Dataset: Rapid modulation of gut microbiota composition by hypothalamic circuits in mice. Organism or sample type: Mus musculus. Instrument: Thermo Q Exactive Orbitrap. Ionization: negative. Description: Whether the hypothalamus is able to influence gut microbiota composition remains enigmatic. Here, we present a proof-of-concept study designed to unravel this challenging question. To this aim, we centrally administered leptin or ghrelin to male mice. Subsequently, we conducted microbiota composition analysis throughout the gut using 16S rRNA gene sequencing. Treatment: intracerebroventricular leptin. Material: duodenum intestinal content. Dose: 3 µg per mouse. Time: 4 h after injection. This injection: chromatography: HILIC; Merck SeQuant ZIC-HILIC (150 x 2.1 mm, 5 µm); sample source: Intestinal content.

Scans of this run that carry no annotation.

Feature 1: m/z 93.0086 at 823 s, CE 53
mass/charge I
68.359 60
70.801 60
89.269 63
93.011 100

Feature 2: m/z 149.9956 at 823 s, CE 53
mass/charge I
53.077 50
65.076 51
91.989 100
105.138 61

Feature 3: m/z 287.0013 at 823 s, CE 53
mass/charge I
50.437 71
62.050 100
67.800 93
89.268 92
96.441 82
102.684 78
127.516 88

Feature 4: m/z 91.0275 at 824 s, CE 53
mass/charge I
51.467 80
58.104 94
84.811 100

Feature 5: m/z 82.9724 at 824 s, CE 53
mass/charge I
50.382 100
51.053 82
51.644 81
66.877 84
67.294 93

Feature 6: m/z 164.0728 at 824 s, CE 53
mass/charge I
60.756 88
82.796 85
118.176 100
155.319 98

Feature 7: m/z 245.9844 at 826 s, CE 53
mass/charge I
61.988 100
77.071 3
91.990 8
155.952 4

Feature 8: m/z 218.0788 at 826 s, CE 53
mass/charge I
57.888 43
85.061 44
91.117 40
91.990 69
96.064 35
113.037 100

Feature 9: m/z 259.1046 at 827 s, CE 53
mass/charge I
50.164 48
53.119 41
56.843 59
57.655 48
84.972 52
91.991 100
94.454 45
102.858 63
256.687 62

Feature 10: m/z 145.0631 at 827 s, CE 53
mass/charge I
50.411 65
51.592 71
60.591 69
82.989 74
106.082 100
132.711 67

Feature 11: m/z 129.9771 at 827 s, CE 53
mass/charge I
59.974 14
61.988 100
65.958 17
88.041 21
91.990 23

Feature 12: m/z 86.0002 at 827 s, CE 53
mass/charge I
54.899 22
69.109 23
80.210 25
86.000 100

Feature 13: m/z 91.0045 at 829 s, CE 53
mass/charge I
66.999 89
69.205 70
80.913 100

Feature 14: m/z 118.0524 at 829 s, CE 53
mass/charge I
51.829 15
72.009 74
74.025 100
78.231 17
118.053 58

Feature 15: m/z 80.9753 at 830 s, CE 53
mass/charge I
59.495 100
63.619 93
72.516 89
73.458 88

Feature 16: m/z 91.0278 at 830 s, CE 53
mass/charge I
57.013 84
62.638 96
86.713 94
87.936 100

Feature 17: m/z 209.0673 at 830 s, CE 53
mass/charge I
52.539 23
55.546 25
62.296 26
67.567 23
78.142 30
91.991 100
133.680 32
162.933 31
165.815 30
173.383 27

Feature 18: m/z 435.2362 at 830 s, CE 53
mass/charge I
61.988 53
68.931 46
91.989 100
91.994 71
92.031 57
221.850 54
342.054 50
399.388 47
435.237 62

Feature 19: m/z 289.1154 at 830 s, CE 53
mass/charge I
65.301 79
65.368 83
79.199 96
109.813 100
211.027 98
264.452 90

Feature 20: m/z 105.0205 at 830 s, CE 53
mass/charge I
51.376 22
53.184 18
59.014 100
62.182 26
62.528 22
89.727 27
92.089 23
93.207 22
100.539 23

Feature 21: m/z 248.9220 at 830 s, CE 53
mass/charge I
91.991 100
99.927 70
155.866 51
167.123 48

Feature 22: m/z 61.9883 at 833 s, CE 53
mass/charge I
61.988 100

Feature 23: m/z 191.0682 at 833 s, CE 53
mass/charge I
74.025 76
87.926 64
131.047 100
191.069 49

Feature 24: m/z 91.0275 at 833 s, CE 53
mass/charge I
50.461 95
55.831 90
80.178 100
86.531 100

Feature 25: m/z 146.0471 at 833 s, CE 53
mass/charge I
59.074 46
74.037 51
91.987 64
91.993 100

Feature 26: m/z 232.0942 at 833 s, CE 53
mass/charge I
73.041 65
91.990 32
99.927 100
121.868 18
140.084 18
172.072 15
232.095 17

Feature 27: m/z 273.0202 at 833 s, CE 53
mass/charge I
57.764 25
68.996 93
85.765 26
91.992 100
101.991 30
106.499 26

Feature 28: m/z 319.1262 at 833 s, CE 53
mass/charge I
53.053 23
61.988 38
64.919 30
87.057 34
91.992 100
119.082 33
303.275 34

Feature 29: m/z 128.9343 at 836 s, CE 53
mass/charge I
65.557 15
84.944 100
91.991 46

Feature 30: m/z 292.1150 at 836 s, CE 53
mass/charge I
87.057 100
91.990 66
113.074 49
121.865 45
144.079 45
164.988 42
176.979 47
288.356 52

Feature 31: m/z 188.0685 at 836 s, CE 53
mass/charge I
50.422 55
52.555 75
61.988 100
67.199 72
67.528 67
73.041 79
86.359 73
107.215 83
113.704 70
132.662 80
141.118 78
145.731 69
173.585 95

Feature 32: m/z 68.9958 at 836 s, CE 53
mass/charge I
50.956 69
51.070 72
53.089 69
53.990 69
54.681 93
54.702 94
56.411 76
57.827 88
58.781 89
59.227 75
59.854 74
59.858 89
59.878 81
61.465 88
61.902 79
62.272 100
63.315 72
64.012 89
64.286 82
64.767 76
65.111 82

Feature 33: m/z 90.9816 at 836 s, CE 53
mass/charge I
52.691 79
54.059 100
62.353 86
66.797 94
71.518 86

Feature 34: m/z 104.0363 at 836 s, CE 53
mass/charge I
72.009 29
74.025 100
98.023 14
104.037 55

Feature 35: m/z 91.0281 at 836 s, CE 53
mass/charge I
50.942 92
54.385 100
63.027 85
72.000 95

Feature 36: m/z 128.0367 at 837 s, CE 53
mass/charge I
71.832 33
82.317 30
84.944 100

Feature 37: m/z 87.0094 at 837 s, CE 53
mass/charge I
51.568 80
52.879 70
65.281 98
68.937 79
76.783 79
87.010 100

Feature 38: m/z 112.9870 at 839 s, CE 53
mass/charge I
68.996 100
112.987 3

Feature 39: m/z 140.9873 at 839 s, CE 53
mass/charge I
60.287 85
62.816 96
97.836 100

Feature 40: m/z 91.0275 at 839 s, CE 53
mass/charge I
65.759 100

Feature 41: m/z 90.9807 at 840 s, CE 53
mass/charge I
65.720 91
68.517 100
87.570 87

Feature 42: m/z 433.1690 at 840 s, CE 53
mass/charge I
66.924 28
67.213 32
82.171 28
91.993 100
93.017 33
97.275 31
117.318 36
122.468 32
198.619 41
311.437 36

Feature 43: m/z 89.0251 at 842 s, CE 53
mass/charge I
52.224 2
55.517 1
62.662 1
62.801 2
67.370 2
67.390 2
70.131 2
89.025 100

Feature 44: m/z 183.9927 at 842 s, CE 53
mass/charge I
68.996 100
69.999 49
113.991 11
147.184 9
149.810 10

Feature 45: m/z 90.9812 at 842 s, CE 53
mass/charge I
56.625 92
60.048 97
64.006 95
67.239 99
74.715 100

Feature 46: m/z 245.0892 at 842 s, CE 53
mass/charge I
55.277 89
56.821 91
66.552 95
77.521 96
81.239 100

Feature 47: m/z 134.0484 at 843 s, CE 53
mass/charge I
65.040 15
72.017 20
106.894 19
107.038 39
116.008 19
134.048 100

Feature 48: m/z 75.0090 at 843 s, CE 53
mass/charge I
66.405 14
75.009 100

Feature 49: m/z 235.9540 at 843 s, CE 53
mass/charge I
52.997 7
61.988 100
72.064 7
91.993 14
143.825 8

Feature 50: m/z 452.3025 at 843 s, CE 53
mass/charge I
60.017 19
91.992 100
231.871 23
238.728 25
244.753 28
280.946 26
335.342 25

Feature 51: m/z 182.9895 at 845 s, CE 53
mass/charge I
68.996 100
112.987 24

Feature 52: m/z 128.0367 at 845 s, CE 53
mass/charge I
58.000 6
85.950 6
91.991 11
128.037 100

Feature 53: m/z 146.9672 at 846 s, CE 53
mass/charge I
61.988 100

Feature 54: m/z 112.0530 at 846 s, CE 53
mass/charge I
60.385 2
67.664 2
88.075 3
91.994 3
112.053 100

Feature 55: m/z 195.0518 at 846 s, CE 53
mass/charge I
51.287 38
63.420 44
75.009 100
94.837 48
96.149 45
122.865 47
137.451 54
195.051 68

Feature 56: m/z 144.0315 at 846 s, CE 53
mass/charge I
72.788 85
91.626 90
102.305 99
120.639 87
136.698 100

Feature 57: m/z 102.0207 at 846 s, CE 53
mass/charge I
58.339 73
71.582 79
98.718 100

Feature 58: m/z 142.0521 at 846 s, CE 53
mass/charge I
50.061 70
51.328 75
72.040 82
74.235 79
109.475 90
121.259 99
126.591 100
136.469 88

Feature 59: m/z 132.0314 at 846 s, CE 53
mass/charge I
57.084 74
86.604 100
98.684 87

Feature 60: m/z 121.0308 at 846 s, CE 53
mass/charge I
67.992 30
91.991 39
99.956 42
121.031 100

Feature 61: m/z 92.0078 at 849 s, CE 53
mass/charge I
67.602 83
83.011 100

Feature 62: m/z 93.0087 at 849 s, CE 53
mass/charge I
60.257 49
65.015 75
66.244 67
67.308 57
75.763 49
93.010 100

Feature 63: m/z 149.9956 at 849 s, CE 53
mass/charge I
52.968 40
60.478 38
84.589 35
91.990 100
108.391 46
120.245 43
